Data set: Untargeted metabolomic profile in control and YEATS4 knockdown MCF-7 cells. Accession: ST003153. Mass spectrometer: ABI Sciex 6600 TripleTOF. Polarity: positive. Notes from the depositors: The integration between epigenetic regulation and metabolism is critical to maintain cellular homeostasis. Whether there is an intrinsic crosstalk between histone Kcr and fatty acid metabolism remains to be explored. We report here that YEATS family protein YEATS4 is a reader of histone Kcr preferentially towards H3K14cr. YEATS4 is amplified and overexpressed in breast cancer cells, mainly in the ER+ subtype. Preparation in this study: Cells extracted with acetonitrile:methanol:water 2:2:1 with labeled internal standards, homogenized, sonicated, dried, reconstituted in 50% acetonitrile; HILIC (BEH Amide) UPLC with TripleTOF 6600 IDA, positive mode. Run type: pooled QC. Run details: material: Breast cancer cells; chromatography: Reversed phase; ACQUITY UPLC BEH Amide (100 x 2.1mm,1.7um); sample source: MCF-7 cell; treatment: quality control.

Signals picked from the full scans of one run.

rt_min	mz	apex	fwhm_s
6.88	171.101	1.5e3	19
6.89	358.136	6.7e3	4
6.89	279.169	4.7e3	79
6.89	218.158	4.1e3	5
6.89	404.230	3.1e3	3
6.89	756.416	3.1e3	3
6.89	586.355	2.7e3	5
6.89	682.153	2.3e3	5
6.89	452.061	1.9e3	13
6.89	431.244	1.9e3	6
6.89	587.142	1.5e3	8
6.90	427.070	3.9e3	6
6.90	456.227	3.2e3	4
6.90	384.565	3.0e3	5
6.90	379.142	2.1e3	3
6.90	361.083	1.9e3	6
6.90	113.074	1.8e3	6
6.90	468.112	1.8e3	15
6.90	273.130	1.8e3	8
6.90	953.002	1.8e3	3
6.90	323.112	1.6e3	5
6.90	419.203	1.6e3	4
6.92	460.259	1.4e4	3
6.92	874.490	6.1e3	3
6.92	437.747	4.5e3	3
6.92	448.231	4.2e3	4
6.92	472.260	2.4e3	3
6.93	170.098	1.3e4	17
6.93	1010.182	3.2e3	3
6.93	363.211	2.4e3	4
6.93	694.116	1.6e3	3
6.93	150.031	1.6e3	7
6.93	778.403	1.5e3	3
6.93	471.163	1.5e3	6
6.94	347.038	1.4e4	8
6.94	988.196	4.6e3	5
6.94	497.076	4.0e3	5
6.94	671.089	3.5e3	4
6.94	268.113	2.7e3	12
6.94	458.098	1.6e3	7
6.95	180.094	1.3e4	4
6.95	97.031	9.9e3	6
6.95	649.105	9.6e3	5
6.95	114.069	9.5e3	4
6.95	132.081	7.4e3	4
6.95	536.102	7.1e3	3
6.95	216.022	7.0e3	4
6.95	290.031	5.3e3	4
6.95	519.148	4.5e3	4
6.95	558.084	3.9e3	3
6.95	875.190	3.5e3	4
6.95	227.074	3.0e3	6
6.95	619.100	2.5e3	3
6.95	363.004	2.4e3	6
6.95	821.138	1.8e3	3
6.96	511.116	1.0e4	4
6.96	360.075	6.5e3	4
6.96	274.102	6.5e3	4
6.96	315.071	6.0e3	4
6.96	813.184	2.2e3	4
6.96	407.788	1.8e3	4
6.96	261.166	1.7e3	5
6.96	502.271	1.6e3	3
6.96	593.113	1.6e3	3
6.96	579.331	1.5e3	4
6.97	112.053	1.5e4	4
6.97	378.087	7.3e3	4
6.97	292.115	4.6e3	4
6.97	516.154	3.5e3	3
6.97	538.137	3.4e3	3
6.97	637.163	3.2e3	3
6.97	314.097	2.9e3	3
6.97	983.025	2.4e3	3
6.97	857.728	2.0e3	3
6.97	571.163	1.8e3	6
6.97	498.761	1.6e3	5
6.97	778.133	1.5e3	3
6.99	589.069	1.4e4	4
6.99	567.085	1.3e4	3
6.99	420.179	1.3e4	4
6.99	310.100	1.1e4	9
6.99	729.077	1.0e4	3
6.99	287.099	9.4e3	4
6.99	158.050	7.5e3	4
6.99	269.087	6.0e3	4
6.99	809.048	4.7e3	2
6.99	546.226	4.2e3	4
6.99	427.009	4.0e3	4
6.99	535.247	3.7e3	3
6.99	605.037	3.7e3	4
6.99	913.118	2.8e3	4
6.99	292.992	1.7e3	4
6.99	612.207	1.6e3	4
6.99	746.104	1.6e3	3
6.99	611.051	1.5e3	5
7.00	138.059	3.9e3	8
7.00	459.190	3.7e3	2
7.00	961.526	3.2e3	4
7.00	244.145	2.7e3	6
7.00	457.210	1.8e3	15
7.00	172.066	1.7e3	4
7.00	660.822	1.6e3	3
7.00	635.336	1.6e3	4
7.00	196.080	1.5e3	31
7.01	479.265	1.5e4	4
7.01	345.084	1.0e4	8
7.01	303.597	5.0e3	4
7.01	515.221	3.3e3	4
7.01	507.300	2.5e3	4
7.01	855.459	2.1e3	5
7.01	631.815	1.8e3	4
7.02	590.144	8.9e3	7
7.02	186.083	6.8e3	7
7.02	144.070	3.4e3	6
7.02	532.303	2.1e3	7
7.03	238.046	5.1e3	4
7.03	342.180	4.9e3	4
7.03	661.864	3.5e3	4
7.03	160.066	3.3e3	3
7.05	508.191	8.3e3	7
7.05	339.110	5.6e3	4
7.05	661.614	2.4e3	3
7.05	881.814	2.3e3	4
7.06	416.231	6.0e3	4
7.06	564.325	4.7e3	5
7.06	313.077	4.5e3	4
7.06	589.308	4.4e3	3
7.06	606.117	2.3e3	10
7.06	137.050	2.1e3	7
7.06	954.207	1.5e3	4
7.06	763.277	1.5e3	3
7.07	124.090	8.4e3	40
7.07	275.181	4.9e3	5
7.07	757.121	4.2e3	4
7.07	83.062	4.0e3	28
7.07	361.093	2.8e3	9
7.07	1127.644	2.6e3	4
7.07	95.063	1.8e3	12
7.07	517.273	1.7e3	8
7.08	330.086	1.3e4	8
7.08	343.247	1.1e4	10
7.08	818.417	6.5e3	4
7.08	346.060	4.0e3	9
7.08	264.112	3.9e3	6
7.08	647.387	3.2e3	4
7.08	450.246	1.5e3	6
7.10	134.031	1.3e4	13
7.10	245.067	1.1e4	7
7.10	400.246	4.2e3	7
7.10	1187.113	3.9e3	3
7.10	366.111	3.7e3	3
7.10	1198.107	2.9e3	3
7.10	401.230	2.7e3	6
7.10	358.136	2.7e3	8
7.10	387.214	2.6e3	7
7.10	168.071	2.6e3	10
7.10	328.070	2.4e3	4
7.10	928.570	2.1e3	9
7.10	1103.646	2.0e3	3
7.10	1005.509	1.9e3	3
7.10	289.171	1.9e3	6
7.10	545.326	1.7e3	6
7.10	1188.618	1.7e3	3
7.10	437.150	1.5e3	6
7.10	1195.623	1.5e3	3
7.11	302.075	1.0e4	7
7.11	586.259	9.4e3	4
7.11	324.058	6.5e3	5
7.11	175.125	3.0e3	10
7.11	374.229	3.0e3	6
7.11	420.179	3.0e3	4
7.11	88.023	2.2e3	12
7.11	599.813	1.9e3	9
7.12	1189.703	5.8e3	2
7.12	793.472	4.8e3	3
7.12	800.798	3.4e3	3
7.12	378.072	3.1e3	4
7.12	431.196	2.1e3	5
7.12	160.048	1.9e3	24
7.12	611.805	1.9e3	3
7.14	604.328	3.5e3	4
7.14	651.397	3.1e3	4
7.14	261.040	2.7e3	6
7.14	692.856	2.5e3	3
7.14	93.047	2.3e3	19
7.14	331.089	1.8e3	5
7.14	244.174	1.6e3	8
7.14	266.052	1.5e3	7
7.15	590.114	9.9e3	2
7.15	315.184	2.1e3	7
7.15	140.006	2.0e3	39
7.15	359.206	1.9e3	12
7.15	609.276	1.9e3	3
7.16	272.182	7.5e3	10
7.16	527.179	6.0e3	7
7.16	246.190	6.0e3	7
7.16	522.223	3.4e3	8
7.16	279.005	2.9e3	13
7.16	727.359	2.8e3	3
7.16	349.197	2.8e3	3
7.16	443.311	2.5e3	5
7.16	576.250	1.9e3	4
7.16	708.136	1.7e3	4
7.16	373.222	1.7e3	6
7.18	560.301	1.3e4	5
7.18	280.654	4.7e3	5
7.18	319.172	2.5e3	5
7.18	822.394	2.2e3	3
7.18	800.412	2.0e3	3
7.18	448.231	1.9e3	4
7.19	248.044	9.9e3	16
7.19	1131.636	7.1e3	5
7.19	603.241	6.3e3	2
7.19	554.268	3.8e3	4
7.19	1137.629	2.8e3	6
7.19	920.955	2.6e3	9
7.19	290.157	2.3e3	6
7.19	1137.771	2.2e3	5
7.19	882.051	2.1e3	5
7.19	1137.349	2.0e3	6
7.19	473.166	1.9e3	3
7.19	880.272	1.7e3	5
7.19	1036.203	1.7e3	10
7.19	577.110	1.7e3	15
7.19	990.553	1.7e3	5
7.19	880.162	1.7e3	6
7.19	1136.919	1.6e3	5
7.21	98.986	1.2e4	6
7.21	72.083	9.7e3	18
7.21	1131.204	7.9e3	5
7.21	331.180	7.8e3	6
7.21	1131.347	7.6e3	5
7.21	517.142	7.2e3	14
7.21	1134.491	7.1e3	5
7.21	1131.493	7.0e3	6
7.21	1134.205	6.4e3	6
7.21	1134.346	6.4e3	6
7.21	1133.638	6.3e3	5
7.21	1131.060	6.2e3	5
7.21	1133.780	6.2e3	5
7.21	1133.921	6.1e3	5
7.21	1134.064	5.6e3	6
7.21	225.024	5.6e3	5
7.21	180.092	4.6e3	6
7.21	992.183	4.6e3	5
7.21	990.057	4.5e3	5
7.21	1133.493	4.4e3	5
7.21	116.014	4.3e3	5
7.21	992.308	4.2e3	5
7.21	1131.777	4.0e3	5
7.21	990.180	3.8e3	6
7.21	989.928	3.7e3	6
7.21	992.060	3.6e3	5
7.21	543.071	3.6e3	4
7.21	1130.917	3.1e3	5
7.21	991.937	3.1e3	5
7.21	185.048	2.9e3	6
7.21	451.184	2.8e3	3
7.21	989.803	2.7e3	6
7.21	1133.350	2.6e3	4
7.21	661.355	2.6e3	7
7.21	145.054	2.5e3	6
7.21	1137.487	2.5e3	6
7.21	298.996	2.3e3	8
7.21	1151.097	2.1e3	3
7.21	163.066	2.0e3	7
7.21	1137.060	1.8e3	6
7.21	1137.202	1.8e3	5
7.21	783.440	1.5e3	4
7.21	305.012	1.5e3	9
7.21	80.975	1.5e3	6
7.22	360.153	4.9e3	4
7.22	920.844	4.1e3	6
7.22	584.112	4.0e3	4
7.22	595.989	2.6e3	2
7.22	1035.949	2.4e3	7
7.22	1035.822	2.3e3	6
7.22	417.178	2.0e3	5
7.22	407.244	1.7e3	11
7.22	1136.631	1.7e3	5
7.23	263.097	9.6e3	4
7.23	921.068	2.4e3	9
7.23	679.155	2.4e3	5
7.23	1038.820	2.0e3	5
7.23	920.617	1.8e3	8
7.23	1007.166	1.7e3	3
7.23	1035.701	1.7e3	7
7.23	921.178	1.6e3	9
7.23	884.811	1.5e3	5
7.23	884.954	1.5e3	5
7.23	606.090	1.5e3	6
7.24	148.065	9.8e3	4
7.24	276.165	7.5e3	4
7.24	328.088	7.4e3	3
7.24	669.825	6.1e3	3
7.24	567.336	4.9e3	5
7.24	493.129	3.5e3	7
7.24	680.818	2.6e3	3
7.24	1038.574	2.2e3	7
7.24	384.041	2.1e3	7
7.24	344.063	1.7e3	4
7.24	400.160	1.7e3	4
7.26	424.234	7.0e3	5
7.26	847.461	6.7e3	4
7.26	346.054	6.6e3	7
7.26	249.081	4.7e3	4
7.26	904.388	3.2e3	4
7.26	339.120	2.7e3	11
7.26	926.374	1.7e3	3
7.26	504.197	1.6e3	4
7.27	355.247	1.5e3	9
7.27	526.146	1.5e3	5
7.29	677.917	6.5e3	5
7.29	948.514	3.5e3	4
7.29	391.210	3.2e3	3
7.29	362.076	2.8e3	3
7.29	318.189	2.5e3	8
7.29	211.045	2.2e3	4
7.29	600.313	1.7e3	9
7.30	474.760	9.6e3	5
7.30	1057.916	7.2e3	4
7.30	1065.245	5.1e3	3
7.30	737.424	4.7e3	4
7.30	462.202	3.4e3	3
7.30	1063.592	3.2e3	4
7.30	594.297	1.7e3	3
7.30	687.141	1.5e3	8
7.31	386.062	6.5e3	7
7.31	360.154	6.2e3	4
7.31	727.155	1.9e3	6
7.31	225.078	1.7e3	11
7.33	583.173	1.3e4	4
7.33	547.269	6.4e3	3
7.33	306.087	4.3e3	14
7.33	219.013	2.5e3	8
7.33	442.060	2.4e3	9
7.33	553.160	1.8e3	3
7.33	605.155	1.7e3	3
7.34	273.047	2.6e3	7
7.34	418.219	2.2e3	4
7.35	653.179	3.3e3	6
7.37	250.102	2.5e3	11
7.37	735.939	2.5e3	11
7.39	525.204	3.3e3	3
7.39	307.094	2.3e3	18
7.39	405.177	1.7e3	3
7.39	413.056	1.7e3	10
7.39	246.116	1.5e3	5
7.41	497.136	5.7e3	4
7.41	470.163	5.4e3	12
7.41	747.282	3.3e3	3
7.41	471.311	3.1e3	10
7.41	755.774	2.7e3	3
7.41	756.443	2.7e3	3
7.41	372.238	2.6e3	10
7.41	993.265	2.4e3	3
7.42	236.159	1.2e4	8
7.42	619.329	3.4e3	3
7.42	433.221	2.2e3	3
7.44	606.109	6.5e3	3
7.44	444.050	6.1e3	3
7.44	362.100	4.4e3	8
7.44	749.314	3.7e3	4
7.44	400.245	2.7e3	4
7.44	1004.530	1.7e3	4
7.44	771.296	1.7e3	3
7.44	718.079	1.5e3	3
7.44	509.175	1.5e3	4
7.45	762.311	6.7e3	3
7.45	142.031	5.5e3	11
7.45	250.997	5.0e3	32
7.45	857.212	2.7e3	3
7.45	784.292	1.9e3	3
7.46	733.876	4.1e3	3
7.46	854.922	1.5e3	4
7.48	235.642	8.2e3	5
7.49	594.142	1.1e4	4
7.49	634.133	6.5e3	4
7.49	243.035	3.7e3	4
7.49	127.042	3.2e3	4
7.49	470.279	2.6e3	5
7.49	920.389	1.9e3	3
7.49	332.086	1.8e3	6
7.49	1082.196	1.8e3	3
7.49	1082.593	1.6e3	3
7.50	450.034	3.6e3	8
7.50	225.024	3.2e3	3
7.50	389.120	3.0e3	10
7.50	158.956	1.9e3	16
7.50	1082.400	1.8e3	3
7.50	303.058	1.8e3	12
7.50	327.021	1.5e3	30
7.51	261.046	8.7e3	6
7.51	136.935	2.7e3	14
7.51	447.363	1.5e3	4
7.52	278.074	1.8e3	4
7.52	795.226	1.8e3	8
7.52	303.062	1.5e3	4
7.53	429.056	8.1e3	16
7.53	286.098	5.0e3	5
